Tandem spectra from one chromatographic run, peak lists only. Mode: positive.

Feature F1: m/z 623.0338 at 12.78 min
M/Z        RA [%]
125.994    5
204.974    4
269.939    6
287.949    4
289.943    7
290.936    4
291.939    5
292.924    4
311.949    4
329.960    7
331.953    14
333.946    5
351.962    10
352.942    4
353.948    4
354.936    4
373.958    5
391.978    5
393.969    24
395.965    4
411.982    4
413.976    16
414.968    3
415.973    15
416.958    4
455.988    23
457.979    7
475.993    31
477.987    41
478.990    6
494.001    3
540.007    100
541.006    13
558.016    37
559.027    5
623.033    95

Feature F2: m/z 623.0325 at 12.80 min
M/Z        RA [%]
125.992    4
204.974    3
247.935    3
269.939    4
287.946    4
289.945    8
290.929    4
291.942    3
311.948    3
329.959    4
331.953    12
333.947    4
349.963    4
351.956    8
352.943    5
353.955    5
373.962    5
393.970    20
395.966    5
413.974    18
415.973    15
455.989    23
457.987    6
475.995    21
476.999    4
477.990    39
478.978    5
540.006    100
541.010    15
558.017    32
559.022    4
623.031    93

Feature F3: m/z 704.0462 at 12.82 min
M/Z        RA [%]
184.074    100
431.943    4
488.872    4
644.008    60
644.892    4
645.021    12

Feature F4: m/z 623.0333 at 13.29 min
M/Z        RA [%]
125.992    5
269.934    5
287.948    5
289.944    8
290.928    4
291.940    5
309.950    5
311.946    3
331.952    11
333.950    5
349.959    5
351.962    11
352.941    4
353.957    5
354.942    3
373.967    6
393.971    26
395.969    6
411.989    4
413.978    15
415.970    15
455.989    23
457.987    7
475.993    23
477.991    40
478.984    5
540.005    100
541.006    10
558.017    35
559.017    4
623.034    96

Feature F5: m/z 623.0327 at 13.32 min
M/Z        RA [%]
125.994    4
269.937    3
274.935    4
287.950    4
289.942    7
290.926    5
291.935    4
311.950    4
329.956    3
331.954    13
333.949    4
351.963    9
352.946    4
353.957    6
373.960    4
393.970    22
395.965    5
413.975    15
415.971    14
416.961    4
455.987    21
457.983    6
475.993    24
477.990    36
478.988    4
539.894    4
540.006    100
541.010    13
558.014    31
559.014    3
623.034    90

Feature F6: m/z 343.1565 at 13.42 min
M/Z        RA [%]
95.090     6
152.062    7
153.079    9
169.055    6
182.942    4
191.116    5
215.024    10
225.981    4
227.099    4
228.090    4
229.105    7
233.035    35
234.038    10
251.018    6
251.050    23
252.041    6
327.074    100
328.067    10
328.083    12

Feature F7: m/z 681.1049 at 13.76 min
M/Z        RA [%]
506.430    5
540.013    10
540.907    5
621.867    6
621.955    14
622.027    100
623.044    18

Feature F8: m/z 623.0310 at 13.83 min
M/Z        RA [%]
125.993    5
248.984    4
269.936    4
287.950    3
289.942    6
290.929    4
291.935    4
311.946    4
329.964    3
331.953    12
333.949    3
349.966    3
351.957    9
352.942    3
353.956    5
371.967    3
373.968    3
393.970    24
395.964    4
413.977    15
414.968    3
415.971    14
455.986    19
457.980    7
475.992    21
477.988    39
478.988    5
540.006    100
541.010    11
558.016    33
559.019    4
623.034    87

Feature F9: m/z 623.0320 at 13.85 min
M/Z        RA [%]
125.992    4
204.972    3
245.939    4
248.979    3
269.934    4
287.947    5
289.945    6
290.928    5
291.936    4
309.952    3
311.946    3
329.953    4
331.954    11
333.946    4
351.958    8
352.944    3
353.953    5
373.964    4
393.969    26
395.966    4
413.978    13
415.975    14
416.956    3
455.985    18
457.985    6
475.995    22
477.989    36
478.971    5
540.006    100
541.009    11
558.016    30
559.023    5
623.032    82

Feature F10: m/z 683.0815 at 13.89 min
M/Z        RA [%]
239.095    6
360.026    6
475.979    3
477.780    4
477.981    4
494.027    4
540.003    7
558.021    5
621.938    13
622.026    100
623.032    14

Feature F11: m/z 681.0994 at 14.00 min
M/Z        RA [%]
178.942    5
196.843    5
540.010    14
621.937    14
622.032    100
623.036    15

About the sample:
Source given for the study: animalia
Mass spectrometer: maXis
Preparation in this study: Bile extracts, positive mode LC-MS/MS on a Bruker maXis instrument.
Method: positive mode LC-MS/MS, maXis
Material: bile
Dataset: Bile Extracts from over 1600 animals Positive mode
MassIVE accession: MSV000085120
